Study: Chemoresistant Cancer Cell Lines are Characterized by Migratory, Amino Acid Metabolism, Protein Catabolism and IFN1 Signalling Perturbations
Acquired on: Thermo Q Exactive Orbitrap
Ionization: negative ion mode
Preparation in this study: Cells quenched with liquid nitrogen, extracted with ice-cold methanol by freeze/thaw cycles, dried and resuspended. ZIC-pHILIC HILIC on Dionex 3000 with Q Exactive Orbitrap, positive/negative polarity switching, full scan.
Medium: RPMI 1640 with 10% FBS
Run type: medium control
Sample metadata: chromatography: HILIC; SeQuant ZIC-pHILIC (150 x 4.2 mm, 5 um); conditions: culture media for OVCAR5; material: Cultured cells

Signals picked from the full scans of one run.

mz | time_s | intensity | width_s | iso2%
139.9173 | 537 | 2.0e5 | 19 | -
137.9077 | 538 | 7.2e5 | 19 | -
194.0453 | 538 | 5.5e5 | 12 | -
404.7048 | 538 | 4.4e5 | 16 | -
288.1562 | 538 | 2.9e5 | 33 | -
202.8995 | 538 | 2.0e5 | 22 | -
315.7728 | 539 | 1.4e6 | 18 | -
326.1241 | 539 | 1.1e6 | 15 | -
288.1086 | 539 | 1.0e6 | 17 | -
290.0126 | 539 | 2.0e5 | 34 | -
269.8104 | 539 | 2.0e5 | 8 | -
226.8404 | 540 | 2.4e6 | 18 | -
317.7709 | 540 | 1.9e6 | 18 | -
237.8385 | 540 | 4.8e5 | 15 | -
139.9060 | 540 | 3.6e5 | 17 | -
235.0719 | 540 | 2.8e5 | 19 | -
176.8673 | 540 | 6.0e5 | 19 | -
235.8402 | 540 | 4.8e5 | 15 | -
144.0663 | 541 | 2.1e6 | 16 | -
319.7691 | 541 | 8.8e5 | 15 | -
232.8512 | 541 | 7.3e5 | 26 | -
205.8679 | 541 | 6.7e5 | 15 | -
205.7993 | 541 | 4.8e5 | 12 | -
203.8020 | 541 | 4.8e5 | 4 | -
194.8338 | 541 | 4.1e5 | 15 | -
130.0506 | 541 | 3.3e5 | 18 | -
244.8062 | 541 | 3.1e5 | 16 | -
294.7090 | 541 | 3.0e5 | 4 | -
292.8009 | 541 | 2.8e5 | 17 | -
214.7975 | 542 | 9.8e5 | 22 | -
100.9853 | 542 | 6.4e5 | 65 | -
205.8519 | 542 | 6.2e5 | 158 | -
178.8657 | 542 | 5.5e5 | 25 | -
143.9186 | 542 | 4.8e5 | 14 | -
246.8040 | 542 | 3.4e5 | 20 | -
186.9053 | 542 | 3.0e5 | 15 | -
301.7322 | 542 | 2.8e5 | 24 | -
230.8530 | 543 | 9.8e5 | 23 | -
141.9204 | 543 | 7.9e5 | 17 | -
216.7949 | 543 | 6.3e5 | 19 | -
303.7301 | 543 | 5.1e5 | 29 | -
250.8168 | 543 | 4.3e5 | 23 | -
208.8333 | 543 | 4.0e5 | 87 | -
205.8058 | 544 | 2.8e5 | 15 | -
218.7929 | 544 | 1.9e5 | 17 | -
196.8317 | 546 | 4.1e5 | 15 | -
203.8186 | 546 | 3.9e5 | 62 | -
252.8149 | 546 | 2.3e5 | 20 | -
212.7997 | 547 | 6.6e5 | 22 | -
130.0142 | 547 | 4.9e5 | 16 | -
94.9804 | 548 | 1.5e6 | 418 | -
159.8865 | 548 | 5.8e5 | 23 | -
205.8479 | 548 | 4.9e5 | 13 | -
205.8161 | 548 | 4.5e5 | 143 | -
248.8190 | 548 | 3.3e5 | 15 | -
169.0616 | 548 | 2.0e5 | 19 | -
323.1065 | 549 | 2.0e6 | 19 | -
161.8843 | 549 | 5.3e5 | 21 | -
203.8140 | 549 | 5.2e5 | 136 | -
167.0574 | 549 | 3.3e5 | 25 | -
190.0365 | 549 | 2.7e5 | 25 | -
121.0293 | 549 | 2.1e5 | 48 | -
307.7254 | 549 | 2.1e5 | 16 | -
433.1394 | 550 | 4.0e5 | 9 | -
322.0983 | 551 | 1.9e5 | 12 | -
618.3525 | 552 | 1.4e6 | 15 | 15
205.8639 | 552 | 4.4e5 | 14 | -
162.0405 | 552 | 2.7e5 | 16 | -
392.6627 | 552 | 2.7e5 | 55 | -
844.5203 | 552 | 2.2e5 | 10 | -
273.9144 | 553 | 2.0e5 | 11 | -
563.3107 | 554 | 1.6e6 | 15 | -
142.0506 | 554 | 1.3e6 | 14 | -
110.9754 | 554 | 9.6e5 | 15 | -
216.0872 | 554 | 8.2e5 | 24 | -
293.1429 | 554 | 3.7e5 | 26 | -
296.7975 | 556 | 2.7e5 | 8 | -
789.4776 | 556 | 2.1e5 | 18 | -
287.0316 | 557 | 7.8e5 | 9 | -
309.8458 | 557 | 3.3e5 | 12 | -
89.0242 | 558 | 2.1e6 | 7 | -
200.9838 | 558 | 7.8e5 | 10 | -
289.0301 | 558 | 4.4e5 | 8 | -
289.9169 | 558 | 2.4e5 | 12 | -
233.9746 | 558 | 2.0e5 | 5 | -
185.1052 | 559 | 7.6e5 | 30 | -
209.9494 | 559 | 7.0e5 | 11 | -
211.9472 | 559 | 5.9e5 | 11 | -
182.0537 | 559 | 4.8e5 | 14 | -
202.9821 | 559 | 4.3e5 | 11 | -
300.8798 | 559 | 3.7e5 | 11 | -
169.0979 | 559 | 3.5e5 | 28 | -
298.8820 | 559 | 3.1e5 | 13 | -
250.0360 | 559 | 2.5e5 | 5 | -
291.9149 | 559 | 2.3e5 | 11 | -
389.8126 | 559 | 2.1e5 | 10 | -
249.7816 | 559 | 2.0e5 | 12 | -
282.9141 | 559 | 1.9e5 | 11 | -
147.0660 | 560 | 3.5e5 | 7 | -
487.3050 | 560 | 3.5e5 | 11 | -
310.0956 | 560 | 2.5e5 | 28 | -
372.2211 | 560 | 8.0e5 | 46 | -
219.1749 | 560 | 3.0e5 | 62 | -
307.8481 | 560 | 2.4e5 | 11 | -
231.9760 | 561 | 2.7e5 | 15 | -
225.1489 | 561 | 1.9e5 | 16 | -
229.7903 | 562 | 2.2e5 | 34 | -
280.9166 | 562 | 1.9e5 | 15 | -
235.0718 | 564 | 5.2e5 | 14 | -
128.0246 | 564 | 3.3e5 | 5 | -
407.6562 | 564 | 2.6e5 | 22 | -
296.7278 | 564 | 2.4e5 | 25 | -
207.8649 | 564 | 2.4e5 | 9 | -
490.5956 | 564 | 1.9e5 | 17 | -
303.0156 | 565 | 3.1e5 | 11 | -
196.0281 | 565 | 2.2e5 | 12 | -
103.0398 | 566 | 1.2e6 | 22 | -
394.6601 | 566 | 2.7e5 | 6 | -
241.2169 | 566 | 2.0e5 | 7 | -
292.7327 | 567 | 2.6e5 | 46 | -
133.0504 | 567 | 2.4e5 | 45 | -
307.7258 | 568 | 2.3e5 | 13 | -
216.7950 | 569 | 4.6e5 | 19 | -
205.8578 | 569 | 4.0e5 | 43 | -
141.9204 | 569 | 2.3e5 | 13 | -
203.8537 | 570 | 5.3e5 | 158 | -
305.7280 | 570 | 4.7e5 | 17 | -
218.7930 | 570 | 2.4e5 | 13 | -
582.3769 | 570 | 1.9e5 | 5 | -
212.7997 | 571 | 5.4e5 | 24 | -
143.1076 | 573 | 1.9e5 | 5 | -
159.8864 | 574 | 4.3e5 | 38 | -
111.0197 | 575 | 2.4e6 | 13 | -
243.0618 | 575 | 1.5e6 | 14 | -
161.8841 | 575 | 4.0e5 | 22 | -
433.1398 | 575 | 3.0e5 | 14 | -
585.2029 | 575 | 2.8e5 | 20 | -
740.4932 | 576 | 1.5e6 | 22 | -
160.0612 | 576 | 6.7e5 | 9 | -
306.0572 | 576 | 6.3e5 | 11 | -
203.8698 | 576 | 4.6e5 | 10 | -
374.1091 | 576 | 2.9e5 | 5 | -
678.2679 | 576 | 2.1e5 | 14 | -
188.0561 | 577 | 1.5e6 | 15 | -
807.5409 | 577 | 7.2e5 | 27 | -
246.0021 | 577 | 3.3e5 | 15 | -
221.9466 | 577 | 3.2e5 | 15 | -
320.8591 | 577 | 2.8e5 | 7 | -
123.9063 | 577 | 2.2e5 | 13 | -
128.0161 | 578 | 2.0e6 | 5 | -
597.3855 | 578 | 3.2e5 | 8 | -
350.9022 | 578 | 3.1e5 | 17 | -
263.9671 | 578 | 2.8e5 | 7 | -
369.7267 | 578 | 2.3e5 | 5 | -
515.3268 | 579 | 1.6e6 | 40 | -
258.9905 | 579 | 8.0e5 | 12 | -
587.2008 | 579 | 4.1e5 | 20 | -
373.2235 | 579 | 2.6e5 | 9 | -
128.7722 | 579 | 2.4e5 | 8 | -
355.0350 | 580 | 8.3e5 | 15 | -
147.0449 | 580 | 7.4e5 | 14 | -
244.0044 | 580 | 6.6e5 | 15 | -
252.9522 | 580 | 6.5e5 | 24 | -
260.9886 | 580 | 5.4e5 | 11 | -
261.9698 | 580 | 3.2e5 | 13 | -
357.0336 | 580 | 2.8e5 | 15 | -
221.7888 | 580 | 2.7e5 | 31 | -
174.0986 | 580 | 1.6e6 | 14 | -
187.0973 | 580 | 4.0e5 | 46 | -
441.8326 | 580 | 3.5e5 | 10 | -
806.5376 | 581 | 1.5e6 | 19 | -
352.8997 | 581 | 4.5e5 | 15 | -
127.9962 | 581 | 4.2e5 | 10 | -
486.0669 | 581 | 2.9e5 | 7 | -
231.1232 | 582 | 4.6e5 | 20 | -
354.0277 | 582 | 3.5e5 | 12 | -
89.0178 | 583 | 4.6e5 | 10 | -
89.0301 | 583 | 3.6e5 | 13 | -
171.0660 | 584 | 4.6e5 | 22 | -
484.0694 | 584 | 4.4e5 | 16 | -
221.8113 | 584 | 3.0e5 | 42 | -
112.9855 | 585 | 3.3e5 | 10 | -
490.1464 | 585 | 2.6e5 | 5 | -
205.8652 | 586 | 4.7e5 | 8 | -
582.3756 | 586 | 3.3e5 | 16 | -
374.1203 | 587 | 1.5e6 | 10 | -
245.0773 | 587 | 6.9e5 | 8 | -
254.9505 | 588 | 3.3e5 | 24 | -
581.3737 | 589 | 1.4e6 | 32 | -
181.9435 | 589 | 4.3e5 | 5 | -
225.9216 | 589 | 3.9e5 | 17 | -
261.8854 | 590 | 3.0e5 | 6 | -
408.7973 | 590 | 2.7e5 | 7 | -
87.0085 | 590 | 2.7e5 | 9 | -
149.9864 | 590 | 7.9e5 | 15 | -
103.9985 | 590 | 5.1e5 | 26 | -
268.8876 | 590 | 4.0e5 | 21 | -
319.8647 | 590 | 3.3e5 | 10 | -
277.8529 | 591 | 7.0e5 | 25 | -
346.8211 | 591 | 5.0e5 | 26 | -
146.0456 | 591 | 3.7e5 | 14 | -
275.8551 | 592 | 6.5e5 | 25 | -
354.2026 | 592 | 5.0e5 | 50 | -
448.0326 | 592 | 4.8e5 | 9 | -
89.0335 | 593 | 6.7e5 | 14 | -
179.9550 | 593 | 4.4e5 | 29 | -
296.7802 | 593 | 4.3e5 | 15 | -
348.8196 | 594 | 8.6e5 | 22 | -
325.9948 | 594 | 4.4e5 | 13 | -
128.7702 | 595 | 9.1e5 | 9 | -
127.3057 | 595 | 8.8e5 | 10 | -
279.8511 | 595 | 3.8e5 | 22 | -
187.0971 | 595 | 3.2e5 | 7 | -
135.0311 | 596 | 1.1e6 | 10 | -
259.8871 | 596 | 1.0e6 | 32 | -
170.9964 | 596 | 5.5e5 | 26 | -
366.7854 | 596 | 5.4e5 | 21 | -
128.0618 | 596 | 4.9e5 | 6 | -
221.9467 | 596 | 4.9e5 | 34 | -
213.9935 | 596 | 4.5e5 | 15 | -
350.8182 | 596 | 4.3e5 | 16 | -
384.6989 | 596 | 4.1e5 | 19 | -
129.0551 | 596 | 4.0e5 | 14 | -
218.0667 | 596 | 3.3e5 | 13 | -
257.8890 | 597 | 1.3e6 | 27 | -
128.0738 | 597 | 8.8e5 | 17 | -
128.0108 | 597 | 7.5e5 | 7 | -
179.0559 | 597 | 4.5e5 | 12 | -
209.9565 | 597 | 3.0e5 | 4 | -
177.9567 | 598 | 1.5e6 | 13 | -
496.7271 | 598 | 9.4e5 | 21 | -
115.0203 | 598 | 5.3e5 | 13 | -
96.9695 | 598 | 4.2e5 | 95 | -
368.7836 | 598 | 3.2e5 | 12 | -
176.0715 | 599 | 7.1e5 | 16 | -
89.0139 | 599 | 5.8e5 | 17 | -
389.8285 | 599 | 4.0e5 | 19 | -
318.7241 | 599 | 3.4e5 | 7 | -
219.0772 | 600 | 7.1e5 | 20 | -
87.0086 | 600 | 3.3e5 | 6 | -
211.9963 | 600 | 1.1e6 | 14 | -
167.0572 | 600 | 3.2e5 | 7 | -
275.9157 | 601 | 1.4e6 | 10 | -
182.8496 | 601 | 1.0e6 | 15 | -
761.4567 | 601 | 8.4e5 | 19 | -
180.8523 | 601 | 8.0e5 | 13 | -
266.8894 | 601 | 4.3e5 | 25 | -
282.8847 | 601 | 2.7e5 | 6 | -
187.8574 | 602 | 4.9e5 | 16 | -
309.1217 | 602 | 4.9e5 | 15 | -
284.2667 | 602 | 3.4e5 | 11 | -
273.9181 | 603 | 1.7e6 | 15 | -
538.2893 | 603 | 5.4e5 | 15 | -
128.0673 | 604 | 4.1e5 | 12 | -
416.8981 | 604 | 3.1e5 | 6 | -
159.0660 | 605 | 8.2e5 | 13 | -
763.4557 | 605 | 4.2e5 | 9 | -
490.1468 | 605 | 3.7e5 | 4 | -
210.0108 | 605 | 3.1e5 | 5 | -
189.0573 | 607 | 8.3e5 | 13 | -
129.0553 | 607 | 5.8e5 | 15 | -
205.8665 | 607 | 5.0e5 | 5 | -
187.0970 | 607 | 2.9e5 | 8 | -
181.9434 | 607 | 2.8e5 | 6 | -
418.8952 | 610 | 4.4e5 | 11 | -
212.7998 | 610 | 3.6e5 | 8 | -
514.3249 | 610 | 1.9e6 | 13 | -
430.0837 | 610 | 8.3e5 | 27 | -
130.1055 | 610 | 6.3e5 | 15 | -
116.0713 | 610 | 5.5e5 | 37 | -
407.8480 | 610 | 5.0e5 | 16 | -
89.0278 | 610 | 4.5e5 | 11 | -
303.7647 | 610 | 4.5e5 | 6 | -
252.9524 | 611 | 1.4e6 | 12 | -
130.0958 | 611 | 7.5e5 | 8 | -
372.2212 | 613 | 5.4e5 | 20 | -
316.9176 | 614 | 1.3e6 | 10 | -
318.9157 | 614 | 1.1e6 | 13 | -
254.9507 | 614 | 5.6e5 | 13 | -
210.0196 | 614 | 4.6e5 | 6 | -
320.9138 | 615 | 6.1e5 | 11 | -
321.0470 | 615 | 6.0e5 | 8 | -
300.9500 | 615 | 4.7e5 | 10 | -
159.8862 | 615 | 3.9e5 | 10 | -
407.9314 | 616 | 1.7e6 | 23 | -
322.0416 | 616 | 1.3e6 | 11 | -
450.0853 | 616 | 7.9e5 | 21 | -
662.9846 | 616 | 4.7e5 | 7 | -
212.0078 | 616 | 4.2e5 | 10 | -
150.0167 | 617 | 1.8e6 | 59 | -
227.0044 | 617 | 1.5e6 | 10 | -
191.0306 | 617 | 7.2e5 | 16 | -
210.0107 | 617 | 6.2e5 | 8 | -
472.0214 | 617 | 6.1e5 | 43 | -
416.8975 | 617 | 5.6e5 | 11 | -
221.8112 | 617 | 4.8e5 | 10 | -
385.8322 | 618 | 7.1e5 | 29 | -
280.8873 | 618 | 6.8e5 | 17 | -
320.0429 | 619 | 2.4e6 | 13 | -
127.9952 | 619 | 1.6e6 | 10 | -
226.0112 | 619 | 6.0e5 | 13 | -
305.9004 | 619 | 5.3e5 | 19 | -
127.3068 | 620 | 1.7e6 | 8 | -
300.8961 | 620 | 5.6e5 | 24 | -
408.7963 | 620 | 4.9e5 | 6 | -
280.7952 | 620 | 5.4e5 | 28 | -
171.0662 | 620 | 5.0e5 | 30 | -
316.8444 | 621 | 5.6e5 | 9 | -
131.0846 | 621 | 5.6e5 | 15 | -
387.8304 | 622 | 1.0e6 | 15 | -
318.9791 | 622 | 6.8e5 | 31 | -
319.8644 | 622 | 6.0e5 | 26 | -
263.0226 | 622 | 5.9e5 | 15 | -
170.9962 | 622 | 4.8e5 | 21 | -
128.0732 | 623 | 1.9e6 | 25 | -
409.9295 | 623 | 1.4e6 | 26 | -
320.8595 | 623 | 1.1e6 | 22 | -
278.8890 | 623 | 1.0e6 | 19 | -
310.0962 | 623 | 6.0e5 | 19 | -
296.8997 | 624 | 2.1e6 | 24 | -
127.9988 | 624 | 1.4e6 | 14 | -
206.8358 | 624 | 1.1e6 | 41 | -
511.9608 | 624 | 7.1e5 | 37 | -
509.9618 | 624 | 7.0e5 | 28 | -
96.9695 | 624 | 5.5e5 | 8 | -
229.7903 | 624 | 5.2e5 | 40 | -
380.9216 | 624 | 4.0e5 | 8 | -
128.0600 | 625 | 1.6e6 | 6 | -
128.0655 | 625 | 1.4e6 | 3 | -
209.9654 | 625 | 1.3e6 | 74 | -
128.0065 | 625 | 1.2e6 | 9 | -
216.9674 | 625 | 1.1e6 | 22 | -
256.2359 | 625 | 7.0e5 | 59 | -
225.9216 | 625 | 6.7e5 | 17 | -
129.0274 | 626 | 6.9e5 | 11 | -
116.0712 | 626 | 5.9e5 | 10 | -
490.1450 | 626 | 5.3e5 | 8 | -
228.9343 | 627 | 1.3e6 | 15 | -
298.8980 | 628 | 2.1e6 | 52 | -
92.0670 | 628 | 4.2e5 | 14 | -
226.9368 | 629 | 1.8e6 | 27 | -
327.8269 | 629 | 1.6e6 | 21 | -
409.7919 | 629 | 1.4e6 | 24 | -
496.7266 | 629 | 1.1e6 | 17 | -
448.0318 | 629 | 9.3e5 | 11 | -
134.0489 | 629 | 8.0e5 | 30 | -
416.8974 | 629 | 6.7e5 | 15 | -
307.8987 | 629 | 5.8e5 | 8 | -
218.9657 | 629 | 5.1e5 | 7 | -
316.8444 | 629 | 4.5e5 | 9 | -
498.7239 | 629 | 4.4e5 | 7 | -
183.9925 | 629 | 4.0e5 | 9 | -
547.3164 | 629 | 3.8e5 | 7 | -
128.7712 | 629 | 1.5e6 | 19 | -
470.0226 | 629 | 1.4e6 | 54 | -
127.3050 | 629 | 1.3e6 | 7 | -
119.0347 | 629 | 7.5e5 | 40 | -
340.1260 | 629 | 5.2e5 | 9 | -
406.7992 | 630 | 9.7e5 | 18 | -
129.0548 | 630 | 5.5e5 | 15 | -
185.1056 | 630 | 4.7e5 | 15 | -
139.0070 | 630 | 4.4e5 | 22 | -
323.8314 | 631 | 1.7e6 | 20 | -
494.7286 | 631 | 1.3e6 | 16 | -
492.7302 | 631 | 6.4e5 | 23 | -
297.7657 | 633 | 8.4e5 | 43 | -
418.8954 | 633 | 7.9e5 | 16 | -
367.7289 | 633 | 4.4e5 | 31 | -
450.0850 | 633 | 3.7e5 | 8 | -
237.0908 | 635 | 4.5e5 | 13 | -
221.7889 | 636 | 4.2e5 | 13 | -
100.9852 | 637 | 4.8e5 | 12 | -
191.0305 | 637 | 4.3e5 | 7 | -
183.9409 | 637 | 3.8e5 | 7 | -
296.7802 | 637 | 3.6e5 | 15 | -
278.1239 | 637 | 3.2e5 | 28 | -
249.7813 | 638 | 4.7e5 | 34 | -
354.2029 | 638 | 4.6e5 | 7 | -
320.0431 | 638 | 4.4e5 | 12 | -
221.8113 | 638 | 4.1e5 | 6 | -
424.0655 | 638 | 3.2e5 | 6 | -
90.0276 | 638 | 3.0e5 | 6 | -
254.9505 | 639 | 7.3e5 | 7 | -
303.7302 | 639 | 4.1e5 | 12 | -
252.9523 | 640 | 1.4e6 | 10 | -
205.8161 | 640 | 3.9e5 | 25 | -
205.7935 | 640 | 1.9e5 | 9 | -
157.0503 | 641 | 2.5e5 | 24 | -
407.8480 | 642 | 7.7e5 | 17 | -
203.8140 | 642 | 5.0e5 | 23 | -
409.8462 | 642 | 4.6e5 | 16 | -
385.2332 | 642 | 2.5e5 | 18 | -
372.2210 | 643 | 6.0e5 | 25 | -
205.8116 | 643 | 5.7e5 | 29 | -
318.9158 | 644 | 1.9e6 | 15 | -
320.9137 | 645 | 8.8e5 | 14 | -
170.9965 | 645 | 2.9e5 | 30 | -
196.0608 | 645 | 2.8e5 | 5 | -
321.0511 | 646 | 2.2e6 | 9 | 45
212.0078 | 646 | 5.5e5 | 13 | -
